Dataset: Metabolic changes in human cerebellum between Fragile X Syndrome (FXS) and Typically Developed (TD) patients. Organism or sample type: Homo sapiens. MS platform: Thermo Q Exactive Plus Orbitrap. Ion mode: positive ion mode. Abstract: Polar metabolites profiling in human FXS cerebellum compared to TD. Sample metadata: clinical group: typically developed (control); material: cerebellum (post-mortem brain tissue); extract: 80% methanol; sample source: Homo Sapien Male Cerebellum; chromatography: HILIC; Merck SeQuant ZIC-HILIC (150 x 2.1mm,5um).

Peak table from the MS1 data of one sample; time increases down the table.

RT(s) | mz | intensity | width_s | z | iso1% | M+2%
465 | 275.135 | 4.4e4 | 18 | - | - | -
465 | 265.104 | 3.4e4 | 58 | - | - | -
465 | 174.076 | 3.0e4 | 6 | - | - | -
465 | 162.983 | 3.0e4 | 16 | - | - | -
465 | 114.980 | 2.7e4 | 10 | - | - | -
465 | 200.165 | 2.6e4 | 20 | - | - | -
465 | 402.358 | 2.5e4 | 15 | - | - | -
465 | 182.009 | 2.4e4 | 29 | - | - | -
465 | 164.107 | 2.4e4 | 22 | - | - | -
465 | 174.113 | 2.1e4 | 12 | - | - | -
465 | 167.999 | 1.9e4 | 19 | - | - | -
466 | 117.960 | 1.4e5 | 16 | - | - | -
466 | 146.980 | 1.1e5 | 18 | - | - | -
466 | 161.092 | 4.5e4 | 9 | - | - | -
466 | 97.040 | 2.9e4 | 34 | - | - | -
468 | 233.113 | 8.2e4 | 12 | - | - | -
468 | 170.118 | 3.9e4 | 28 | - | - | -
468 | 146.165 | 2.9e4 | 7 | - | - | -
468 | 89.060 | 2.7e4 | 35 | - | - | -
468 | 159.986 | 2.7e4 | 13 | - | - | -
468 | 127.123 | 2.7e4 | 9 | - | - | -
468 | 336.311 | 2.2e4 | 26 | - | - | -
468 | 168.102 | 2.0e4 | 12 | - | - | -
469 | 263.074 | 2.2e5 | 13 | - | - | -
469 | 292.103 | 1.3e5 | 12 | - | - | -
469 | 238.994 | 6.4e4 | 10 | - | - | -
469 | 115.087 | 4.4e4 | 39 | - | - | -
469 | 180.087 | 4.4e4 | 12 | - | - | -
469 | 209.069 | 3.5e4 | 6 | - | - | -
469 | 354.077 | 3.3e4 | 6 | - | - | -
469 | 255.155 | 3.0e4 | 6 | - | - | -
469 | 317.193 | 2.6e4 | 7 | - | - | -
469 | 147.065 | 2.5e4 | 22 | - | - | -
471 | 332.095 | 1.6e5 | 10 | - | - | -
471 | 445.165 | 1.1e5 | 7 | - | - | -
471 | 355.171 | 8.0e4 | 9 | - | - | -
471 | 124.087 | 4.9e4 | 9 | - | - | -
471 | 576.193 | 4.9e4 | 6 | - | - | -
471 | 663.453 | 2.9e4 | 25 | - | - | -
471 | 73.085 | 2.6e4 | 45 | - | - | -
